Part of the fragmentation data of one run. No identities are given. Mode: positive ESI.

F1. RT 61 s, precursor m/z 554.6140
Mass	94.1106	108.9692	114.1293	220.9302	231.9412	371.3969	421.9609	444.8796	455.1725	464.7761	466.7260	469.8613	509.1835	510.8150
Relative	999	176	160	127	160	206	113	168	121	162	151	107	132	118

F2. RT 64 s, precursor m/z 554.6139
Mass	94.1101	312.9418	340.7848	385.0042	408.8471	451.5321	455.3589	468.3350	470.7889	486.4452	491.8150	498.1645	513.8643	520.7900
Relative	999	163	119	207	135	175	247	141	166	194	106	110	153	116

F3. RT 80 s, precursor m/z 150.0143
Mass	110.0082	120.0771	122.0171	122.9686	123.0459	128.0159	134.0928	134.9413	134.9621	135.1023	136.0765	136.1113
Relative	487	318	131	180	225	162	155	124	128	999	194	197

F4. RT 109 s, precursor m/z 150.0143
Mass	106.0043	110.0084	116.9337	120.0751	134.0911	134.1152	134.9393	134.9739	135.1026	136.1070
Relative	146	166	312	100	176	189	133	149	999	199

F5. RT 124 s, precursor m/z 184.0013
Mass	97.9662	100.9313	101.9483	116.9712	126.9666	128.9613	136.9556	145.9731	170.9670	171.1050
Relative	165	120	999	168	111	129	60	117	150	141

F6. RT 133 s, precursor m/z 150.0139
Mass	99.0051	105.9959	114.9705	116.9271	120.0771	134.0942	134.9529	135.1014	136.1090
Relative	178	134	129	104	114	265	121	999	94

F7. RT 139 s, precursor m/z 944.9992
Mass	107.9721	440.1320	562.7464	704.6232	708.6969	758.7819	799.6725	805.7001	944.9970
Relative	410	154	166	243	205	282	109	198	999

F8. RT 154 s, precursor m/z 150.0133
Mass	91.0562	106.0021	120.0771	121.0760	122.0941	122.9687	124.0126	128.0160	134.0960	134.9406	135.1040	136.1046	148.1185
Relative	72	119	132	127	112	105	75	215	134	160	999	119	147

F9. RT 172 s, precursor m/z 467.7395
Mass	101.9477	107.9723	157.0192	187.1445	189.1369	215.1420	231.0963	240.1292	259.1498	339.9003	359.2401	379.8866	426.9222	461.6921
Relative	175	196	190	999	172	229	175	181	160	184	163	163	181	169

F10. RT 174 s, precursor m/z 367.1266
Mass	127.0452	171.0297	189.0415	190.0506	191.0934	207.0533	225.0582	227.1020	233.0704	234.0738	251.0820	277.0955	321.1223	347.1696
Relative	235	291	625	223	216	427	226	213	999	278	328	860	640	306

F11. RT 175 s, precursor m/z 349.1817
Mass	137.0117	141.0985	152.0708	186.9535	199.1241	212.1333	220.0230	230.8453	235.1346	247.0870	261.1206	299.0523	331.1513	349.1832
Relative	150	145	150	128	125	175	128	116	118	130	175	157	133	999

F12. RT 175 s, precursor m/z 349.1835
Mass	104.9823	131.0856	133.9678	142.0898	175.0378	189.0549	198.0613	214.9312	215.8892	223.0743	223.9282	272.0482	347.0190	349.1833
Relative	59	60	81	75	74	78	63	71	65	86	60	60	66	999

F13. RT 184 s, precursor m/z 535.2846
Mass	129.0970	187.1419	188.1500	215.1393	302.1854	319.2046	322.2019	386.4193	400.2293	417.1181	421.9240	464.2441	516.2268	528.9334
Relative	161	999	166	405	150	163	168	150	150	155	199	171	161	171

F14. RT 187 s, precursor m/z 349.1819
Mass	101.9466	114.0697	197.8974	202.9134	205.0509	212.9252	215.9122	224.9386	253.1582	255.8951	285.0440	288.8941	343.1881	349.1801
Relative	164	209	188	170	179	164	191	160	166	188	160	157	170	999

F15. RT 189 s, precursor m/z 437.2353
Mass	129.1105	130.0843	130.0968	170.0549	226.1182	227.0569	249.9261	275.1982	301.9052	304.8829	333.8911	337.3987	385.4066	437.2380
Relative	110	93	105	103	192	94	111	99	101	93	101	117	103	999

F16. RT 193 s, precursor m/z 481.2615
Mass	129.0971	237.1256	249.8854	300.1685	336.2338	357.0106	357.3943	360.8716	361.9650	373.6633	375.3888	403.0095	448.3369	481.2639
Relative	84	74	100	101	66	72	84	69	75	89	90	110	95	999

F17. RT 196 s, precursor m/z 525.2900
Mass	129.1008	147.1105	173.1287	210.1351	226.1134	304.1955	368.1364	379.3826	381.6692	406.8541	406.9625	456.8471	512.1430	525.2862
Relative	78	80	84	74	85	88	94	80	97	88	81	103	82	999

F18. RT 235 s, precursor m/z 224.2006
Mass	101.9488	119.0871	120.9907	134.9417	143.9988	151.0715	160.9893	179.9589	183.1284	208.2039	210.1849	217.0399	222.0203	224.1985
Relative	483	155	138	138	127	134	164	176	129	150	319	129	134	999

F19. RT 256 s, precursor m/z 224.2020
Mass	101.9499	113.1174	117.0694	134.9393	137.9685	138.1275	143.9987	149.0236	154.1347	160.9863	176.9783	210.1855	215.1908	224.1986
Relative	696	150	193	165	153	156	162	147	185	159	165	159	162	999

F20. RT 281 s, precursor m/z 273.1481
Mass	105.0699	107.0834	135.0502	152.0391	207.0967	214.0973	226.1199	231.1414	235.1219	244.1301	245.1271	252.0924	253.1353	258.2918
Relative	278	824	250	347	269	284	375	765	337	968	400	321	999	256

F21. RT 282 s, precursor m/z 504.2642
Mass	181.1246	184.9019	197.9631	205.0739	211.9797	219.9934	231.1629	288.1206	390.3411	402.0430	484.2446	486.2498	502.4616	504.2609
Relative	86	103	95	97	92	76	94	65	68	88	103	200	203	999

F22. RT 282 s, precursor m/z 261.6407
Mass	97.0486	100.9854	106.0699	107.9640	114.9216	127.9666	128.0409	157.0990	158.9428	181.0470	187.0488	197.1352	202.0584	244.1333
Relative	620	582	557	620	708	632	569	759	569	835	658	607	999	658

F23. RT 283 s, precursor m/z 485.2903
Mass	136.0048	176.9968	189.0657	276.1633	293.1757	337.2445	359.0553	372.8827	383.1169	412.2833	419.3935	441.2812	483.2729	483.3079
Relative	583	554	475	485	514	594	583	712	603	999	564	485	524	495

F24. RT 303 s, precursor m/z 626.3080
Mass	130.0488	139.1135	204.0524	225.1512	312.1468	313.1549	376.2278	377.2272	394.2395	479.2580	480.2599	482.2550	552.2859	563.2578
Relative	178	190	161	152	346	218	466	271	180	999	430	215	255	173

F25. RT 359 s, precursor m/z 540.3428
Mass	95.8818	104.1034	184.0745	200.9565	223.0865	310.9076	312.1370	325.8819	351.9304	361.1937	388.3827	437.1944	463.1481	540.3447
Relative	340	345	999	112	119	136	131	129	124	131	129	126	112	241

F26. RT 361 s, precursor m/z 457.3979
Mass	116.0700	117.0549	158.0833	159.0852	232.0970	236.9215	279.1627	282.2670	323.8527	343.1828	380.3135	381.3256	398.3257	457.3997
Relative	308	108	278	113	110	117	110	154	119	129	260	223	494	999

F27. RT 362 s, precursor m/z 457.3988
Mass	114.0514	116.0700	132.9889	147.1112	158.0816	159.0842	217.1549	231.1309	249.1793	380.3252	398.1718	398.3284	441.8857	457.3998
Relative	294	734	133	151	268	195	143	138	148	219	159	702	143	999

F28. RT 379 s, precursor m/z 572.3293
Mass	104.1067	259.9640	306.2396	422.9833	423.2234	445.2665	445.3349	446.2710	447.2662	449.1080	464.3425	504.3408	505.3423	506.3758
Relative	381	78	89	85	222	999	76	420	135	73	76	547	141	96

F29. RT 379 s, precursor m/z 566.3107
Mass	104.1065	162.9419	218.9761	226.9530	253.9790	324.0370	431.1843	435.2272	445.2658	461.2432	489.2366	507.2417	540.1973	563.3390
Relative	999	472	167	219	162	170	165	281	184	265	162	178	162	186

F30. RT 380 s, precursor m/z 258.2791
Mass	104.1083	112.9911	118.9216	120.9249	121.0234	129.9690	131.0011	136.9313	148.0847	154.9429	162.9436	184.0713	190.9612	213.9516
Relative	358	167	144	157	170	198	142	999	206	155	384	726	152	155

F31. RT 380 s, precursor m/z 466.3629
Mass	104.1091	109.0003	133.0868	150.0680	151.0713	168.0774	169.0766	170.0835	176.0633	289.1614	333.1896	335.9744	448.3544	466.3655
Relative	71	71	76	361	76	999	119	72	99	84	88	82	217	548

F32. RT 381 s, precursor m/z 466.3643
Mass	150.0664	156.9317	168.0775	184.0745	206.9017	221.9902	246.1022	298.9005	338.1409	388.1736	419.1613	421.1881	448.3570	466.3651
Relative	325	53	999	80	65	70	52	53	59	55	51	60	82	500

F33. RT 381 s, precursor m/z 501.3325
Mass	104.1060	135.0038	165.0981	173.0734	188.1145	235.1221	288.9210	410.1638	445.2699	445.3577	446.2694	471.2984	498.3686	499.3125
Relative	454	51	41	40	45	42	54	53	999	47	99	42	69	69

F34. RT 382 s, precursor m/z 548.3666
Mass	104.1071	105.1116	146.9825	184.0693	226.0414	236.9170	265.1041	438.8303	463.2326	486.2479	487.2946	489.2919	490.2990	491.3059
Relative	177	84	96	236	101	79	91	79	84	89	86	999	236	86

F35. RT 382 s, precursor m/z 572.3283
Mass	107.9680	158.9628	168.9615	183.1686	221.0277	251.1294	270.9066	377.9029	438.8428	445.2658	504.3412	505.3591	511.1882	569.3137
Relative	273	221	236	250	231	231	245	353	226	999	519	330	231	231

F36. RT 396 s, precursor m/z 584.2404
Mass	104.1055	105.1132	198.9761	249.1507	339.2891	348.6755	433.3338	437.2389	459.2852	460.2945	462.1644	463.2432	518.3671	519.3608
Relative	999	195	199	166	169	182	195	264	726	221	166	172	403	277

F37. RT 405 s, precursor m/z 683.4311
Mass	169.0833	262.9313	335.1235	340.8736	387.8686	389.2456	464.9953	478.8471	485.3186	527.3195	544.3646	545.3726	598.2697	683.4326
Relative	158	182	164	192	223	189	220	201	167	167	161	173	210	999

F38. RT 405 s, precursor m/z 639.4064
Mass	107.9670	146.9802	158.9630	171.1131	216.0910	274.9247	305.9163	335.1277	336.1223	350.8853	367.3084	432.2105	593.2517	639.4108
Relative	133	113	129	120	118	137	118	155	120	120	124	113	116	999

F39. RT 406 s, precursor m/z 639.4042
Mass	158.1134	226.9461	270.3241	288.9167	301.1435	326.2119	366.8812	371.1784	377.0062	386.9087	434.8856	561.3502	567.0797	639.4068
Relative	100	82	111	129	78	133	129	185	82	88	139	103	86	999

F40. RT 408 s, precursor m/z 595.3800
Mass	167.0886	184.0747	271.1459	282.8911	306.8704	321.2523	424.8930	440.8839	452.2431	489.2610	517.3850	530.3441	592.3934	595.3824
Relative	118	105	115	98	118	98	107	115	98	140	120	100	146	999

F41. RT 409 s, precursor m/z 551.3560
Mass	173.0749	184.0744	185.0762	186.0758	289.1551	313.9077	350.8927	394.2323	402.2150	412.2431	436.1916	451.2538	545.2982	548.3838
Relative	151	999	282	105	97	103	101	95	97	95	91	99	121	103

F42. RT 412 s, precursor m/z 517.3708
Mass	127.0321	140.1137	146.9757	292.9005	345.1647	355.1976	355.2501	373.1951	423.8858	429.2705	451.2843	459.2931	461.2701	517.3696
Relative	111	85	87	77	95	85	75	93	91	83	75	113	75	999

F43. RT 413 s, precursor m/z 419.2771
Mass	140.9209	163.1512	184.0703	221.0557	222.9504	261.1122	262.0715	265.1703	333.1660	335.0904	349.1851	417.2178	417.2788	419.2751
Relative	110	118	140	110	146	135	92	128	115	112	115	118	130	999

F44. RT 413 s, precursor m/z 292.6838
Mass	104.1076	105.1092	130.9995	136.9305	149.0097	154.9395	184.0730	192.9615	193.9635	210.9734	240.0277	258.0533	275.1667	283.7083
Relative	727	500	276	254	267	434	999	355	276	416	276	259	311	272

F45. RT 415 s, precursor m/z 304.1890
Mass	104.1062	121.1094	136.9308	158.0441	184.0745	197.1501	210.9615	244.0287	254.9964	258.0341	270.9670	284.1840	285.1666	300.0492
Relative	405	184	178	175	999	169	175	169	193	215	178	313	181	184

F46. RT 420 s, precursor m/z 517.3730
Mass	104.1110	158.9622	163.1410	173.0771	184.0648	206.0450	298.9229	317.1967	319.1705	341.2718	360.2269	375.0049	460.2797	517.3690
Relative	145	106	102	118	116	133	164	102	106	129	124	106	104	999

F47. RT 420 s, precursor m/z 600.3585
Mass	104.1081	168.9675	173.0849	201.0082	262.9260	368.9173	451.2603	472.2391	473.3007	474.3042	499.3183	532.3664	533.3721	541.2795
Relative	357	114	159	195	128	114	117	155	999	200	128	293	174	128

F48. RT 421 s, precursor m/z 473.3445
Mass	106.0312	122.9758	238.9439	241.0775	247.0063	292.9039	358.8829	374.2184	413.1699	431.3140	448.2707	455.3012	459.3017	473.3432
Relative	70	59	70	90	80	67	78	61	81	55	65	62	57	999

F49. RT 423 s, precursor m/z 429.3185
Mass	90.9749	158.9660	187.1118	237.0463	287.6819	310.8971	311.2888	371.1331	380.1900	386.1739	400.6564	410.3588	427.3261	429.3174
Relative	130	93	128	80	130	137	145	84	76	87	136	80	91	999

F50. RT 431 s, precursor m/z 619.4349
Mass	104.1053	191.1184	200.0522	262.9270	288.9162	289.1632	293.1351	335.1839	357.1275	361.1782	368.1177	448.3837	539.1304	619.4363
Relative	167	155	186	297	291	210	173	167	170	210	201	148	167	999

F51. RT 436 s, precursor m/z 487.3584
Mass	158.9709	177.0901	200.9770	220.9339	282.9155	298.1797	332.8713	343.1453	352.9358	383.1726	395.2416	438.1859	465.1810	487.3611
Relative	86	88	67	54	53	56	56	78	77	46	62	54	56	999

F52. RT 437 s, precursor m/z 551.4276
Mass	104.1069	124.9991	141.0270	184.0739	186.0789	262.9223	298.1763	350.9085	388.4734	439.3073	490.3044	534.2213	549.3176	551.4315
Relative	999	103	101	342	124	97	107	99	158	127	99	99	280	145

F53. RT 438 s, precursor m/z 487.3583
Mass	122.9822	142.9476	160.0388	175.9501	216.9257	220.9325	311.2970	342.9345	378.9024	401.1701	421.2300	485.2049	485.3671	487.3576
Relative	103	101	101	74	107	114	77	62	65	57	87	77	57	999

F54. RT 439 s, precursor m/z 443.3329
Mass	206.9336	213.0010	220.9333	261.1400	300.1514	319.0093	323.2318	327.2265	371.2168	406.2603	426.8524	441.1886	441.2646	443.3323
Relative	82	68	87	83	76	65	64	73	76	79	72	58	67	999

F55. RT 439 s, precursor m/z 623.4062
Mass	104.1052	200.9461	284.9973	291.2231	295.1605	347.9871	431.0444	445.3040	505.2630	506.2690	573.1910	580.3843	605.3928	623.4006
Relative	130	372	161	143	135	125	117	125	227	130	125	158	117	999

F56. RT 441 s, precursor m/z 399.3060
Mass	107.9621	121.1047	145.0493	152.0811	167.0529	188.9155	246.1279	287.1200	301.1113	309.2183	331.2098	396.3615	397.1544	399.3069
Relative	98	105	85	90	83	96	88	135	90	66	114	85	66	999

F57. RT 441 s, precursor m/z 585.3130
Mass	131.0812	145.0660	158.9305	198.9747	199.9722	200.9738	214.9924	215.9976	216.9813	226.9473	334.8817	432.8193	493.2610	585.3175
Relative	130	126	130	892	126	157	119	112	123	396	123	159	114	999

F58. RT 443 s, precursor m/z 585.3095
Mass	104.1054	119.0895	121.0982	158.9674	159.9636	197.1245	198.9745	216.9898	287.1321	369.3641	493.2646	525.3253	541.3331	585.3162
Relative	148	143	163	270	151	136	618	165	136	165	141	160	143	999

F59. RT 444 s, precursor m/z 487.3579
Mass	90.9750	106.9020	134.9976	139.0417	149.0096	219.1744	220.9340	255.1201	259.9330	288.9360	293.1393	335.2176	469.3197	487.3565
Relative	121	97	103	143	103	121	99	106	117	125	119	101	106	999

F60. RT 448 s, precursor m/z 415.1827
Mass	112.9952	204.0275	249.0882	318.9254	343.1536	347.1428	347.1963	348.1977	349.1852	350.0932	350.7042	352.1779	399.1533	410.8036
Relative	205	178	147	98	156	98	999	199	153	116	135	89	153	116

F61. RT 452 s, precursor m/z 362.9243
Mass	93.0710	152.0663	158.9653	226.9567	249.1059	251.0473	252.0446	253.0478	283.1458	294.1683	309.1268	325.2136	335.1862	361.2159
Relative	80	107	84	90	103	999	247	92	95	90	125	125	99	103

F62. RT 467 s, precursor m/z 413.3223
Mass	135.0553	150.1292	191.0335	261.2180	270.9208	295.1906	302.2384	338.2340	347.1496	367.1905	367.2713	368.2047	371.1642	413.3216
Relative	183	155	158	130	125	180	142	128	155	663	155	125	125	999

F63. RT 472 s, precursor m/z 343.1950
Mass	91.0527	107.0851	110.9723	121.1040	151.0497	153.0596	171.0329	174.0284	183.0317	193.0521	205.0505	211.0645	229.0814	343.1915
Relative	240	298	193	273	268	309	270	201	295	237	204	215	190	999

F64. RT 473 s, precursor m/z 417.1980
Mass	137.9851	150.1274	163.1152	176.1510	210.0201	231.0303	269.0696	291.1115	326.1731	343.1487	343.1929	349.2135	350.2167	351.2163
Relative	122	91	140	85	99	87	118	85	87	126	120	999	245	95

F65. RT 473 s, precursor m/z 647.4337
Mass	143.0691	193.0853	213.0333	242.1663	243.9349	327.2166	328.2172	343.1929	344.1960	345.1973	347.1937	349.2058	361.2044	362.2086
Relative	50	34	38	50	36	56	36	999	446	52	41	73	340	130

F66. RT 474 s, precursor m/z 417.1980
Mass	141.0884	202.1297	219.0476	270.2299	297.2490	329.1453	349.2113	350.0217	350.2069	350.2464	351.2104	414.3236	415.1544	415.3288
Relative	55	147	156	82	125	137	999	43	279	147	89	94	89	70

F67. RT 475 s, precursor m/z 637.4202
Mass	104.1074	158.9581	199.1470	226.9520	288.9322	327.1442	330.9022	349.2081	362.9110	433.6935	501.1154	503.1401	605.3938	637.4241
Relative	116	107	112	257	123	118	109	105	134	123	121	114	107	999

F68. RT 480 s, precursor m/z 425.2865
Mass	95.0883	135.0459	157.0394	171.0040	176.0690	189.0204	214.9138	231.8992	301.1456	302.1480	315.1399	316.1263	423.2259	425.2891
Relative	157	154	179	140	127	162	138	135	168	143	138	146	157	999

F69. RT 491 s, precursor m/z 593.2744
Mass	135.0486	173.0719	194.9320	203.1415	342.9048	415.1674	447.2398	461.2325	486.1803	493.1782	523.2575	533.2523	576.2661	593.2726
Relative	103	89	93	101	97	101	93	91	113	116	126	176	97	999

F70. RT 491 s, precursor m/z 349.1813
Mass	216.1884	234.0932	322.1250	347.3021	349.1843
Relative	112	168	162	53	999

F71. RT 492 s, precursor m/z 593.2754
Mass	226.9532	228.9484	262.9228	289.1597	307.1545	324.8973	333.1697	345.2542	363.2287	377.2592	449.2793	505.2150	533.2613	593.2734
Relative	281	143	236	120	110	130	135	178	138	186	138	148	118	999

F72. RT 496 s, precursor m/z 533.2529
Mass	167.8542	226.9529	251.1210	297.1429	365.1272	419.2361	501.2310	505.3933	506.2571	515.2413	516.2552	518.2247	531.3734	533.2542
Relative	90	167	112	110	90	117	132	90	112	677	154	139	89	999

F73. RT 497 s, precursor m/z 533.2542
Mass	191.0555	263.9075	301.2092	436.2717	455.3439	474.3038	485.2409	499.2333	500.2165	506.2503	515.2419	516.2484	518.2285	533.2552
Relative	117	97	140	131	101	241	106	97	104	126	536	305	99	999

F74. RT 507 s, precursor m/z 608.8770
Mass	135.0017	200.9501	201.9566	226.9532	238.0827	249.1592	250.1466	251.1265	289.1617	311.1633	336.9239	345.1379	551.2675	607.3088
Relative	157	999	116	259	159	150	126	121	128	171	133	126	133	121

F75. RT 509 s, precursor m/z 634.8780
Mass	131.0855	158.9668	226.9508	227.9485	292.8554	292.9167	294.9365	301.2279	353.3161	362.9260	563.4362	601.3936	615.8824	632.4791
Relative	139	160	999	120	115	176	130	133	117	192	117	120	192	146

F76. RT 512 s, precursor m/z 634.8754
Mass	158.9633	226.9496	265.0851	291.8961	294.9317	295.2002	324.9805	333.1685	362.9236	365.1263	367.3010	505.4279	630.3250	632.5250
Relative	151	999	98	120	159	142	95	112	137	85	137	85	139	78

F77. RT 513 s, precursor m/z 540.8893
Mass	150.1264	158.9681	173.0870	200.9517	204.9630	245.9405	265.1402	407.2721	441.2692	448.8180	469.2970	504.8285	539.2645	539.3546
Relative	134	248	193	999	153	157	134	176	131	173	118	104	206	199

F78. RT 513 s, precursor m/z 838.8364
Mass	135.0109	226.9472	294.9541	362.9269	430.9170	431.9832	489.2112	498.9018	515.8795	564.8314	660.4202	702.8875	712.8208	787.5638
Relative	183	285	200	999	439	167	220	350	275	170	147	174	174	134

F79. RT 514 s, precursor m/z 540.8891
Mass	104.1036	158.9586	197.9809	200.9523	203.0706	225.0921	226.9561	232.9831	279.0628	337.8759	475.2673	492.5553	495.7228	498.2873
Relative	134	158	129	999	147	139	121	107	150	121	107	126	134	86

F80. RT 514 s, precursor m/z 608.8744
Mass	200.9521	201.9484	202.9610	226.9485	238.9014	268.9380	270.9703	310.9247	336.9234	367.1650	398.9027	404.2828	475.2759	607.3018
Relative	999	169	148	519	129	161	126	161	220	129	134	250	148	129

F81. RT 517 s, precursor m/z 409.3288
Mass	134.9978	184.9816	186.2171	214.2588	242.2869	244.9439	279.1562	298.1359	323.2264	337.2327	343.1278	389.9547	391.1976
Relative	784	738	999	784	815	799	369	246	845	538	261	277	815

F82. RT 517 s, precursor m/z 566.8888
Mass	95.0848	158.9637	225.8873	226.9492	235.1726	294.8666	294.9452	312.2578	385.2532	390.3950	477.2439	495.2538	536.2578	565.2742
Relative	224	445	173	999	163	126	129	122	235	139	143	160	143	411

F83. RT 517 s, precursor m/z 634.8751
Mass	158.9622	226.9517	232.9196	258.2326	335.2548	362.9348	365.1432	385.1708	400.9408	409.3313	430.9145	468.8768	477.2831	569.2841
Relative	371	999	142	129	121	234	134	162	118	139	113	209	175	136

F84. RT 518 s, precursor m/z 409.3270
Mass	178.1169	184.9787	186.2205	187.2283	242.2971	243.2864	287.0215	295.1501	321.1792	351.1553	353.1871	393.1995	406.9685
Relative	480	493	860	999	658	619	557	531	430	455	696	594	417

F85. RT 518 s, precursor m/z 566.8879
Mass	158.9645	205.0778	226.9516	281.9628	287.1968	336.9219	363.2971	365.2457	385.2373	499.0119	502.7622	506.3565	548.2465	565.2713
Relative	807	161	999	164	176	142	145	167	192	145	189	164	167	132

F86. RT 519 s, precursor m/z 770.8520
Mass	184.0730	226.9491	294.9367	359.9062	362.9258	364.9324	382.3051	385.2363	386.2391	430.9120	431.0423	479.1149	498.9070	683.8415
Relative	250	627	163	163	450	144	160	999	138	484	177	144	144	158

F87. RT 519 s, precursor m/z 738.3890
Mass	158.9660	232.1000	253.9139	265.9600	294.9382	362.9254	377.2090	379.3167	381.2925	385.2327	420.8928	521.4383	547.6362	738.3909
Relative	78	75	80	78	80	80	100	112	84	225	71	78	112	999

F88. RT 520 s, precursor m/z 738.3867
Mass	175.9530	226.9489	265.9612	289.1320	315.2321	330.3669	330.9133	378.9186	401.9525	404.9186	498.8908	548.2452	732.5745	738.3919
Relative	167	209	120	122	136	120	136	117	131	134	136	131	120	999

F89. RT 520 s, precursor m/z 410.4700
Mass	124.1173	140.9584	158.1839	210.9934	214.2581	242.2829	251.1272	316.2152	345.2572	346.2083	359.1846	391.1925	406.2051	410.4706
Relative	105	107	69	73	102	53	78	35	53	51	43	91	56	999

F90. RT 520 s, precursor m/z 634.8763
Mass	158.9597	175.0619	226.8748	226.9513	262.9190	277.1738	294.9580	362.9258	362.9587	378.9070	473.2121	477.2686	631.4504	632.4360
Relative	262	128	78	999	86	114	109	91	81	91	90	109	83	90

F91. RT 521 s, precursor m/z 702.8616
Mass	150.9740	226.9488	294.9353	297.9632	338.1570	344.9134	362.9254	364.1541	373.2605	419.3213	430.9144	446.8982	456.2317	667.8324
Relative	171	465	285	152	177	155	999	168	161	155	661	143	164	136

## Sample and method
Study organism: Scleractinia
Instrument: maXis
Preparation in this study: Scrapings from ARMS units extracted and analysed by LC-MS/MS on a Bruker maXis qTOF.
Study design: Scrapings from autonomous reef monitoring structures (ARMS) deployed around Papua New Guinea along a known pH gradient were profiled by LC-MS. The study aims to relate the metabolomes of the reef communities to the pH gradient.
Setting: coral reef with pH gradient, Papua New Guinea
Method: maXis qTOF LC-MS
Material: ARMS unit scrapings
Project: Papua New Guinea pH gradient ARMS
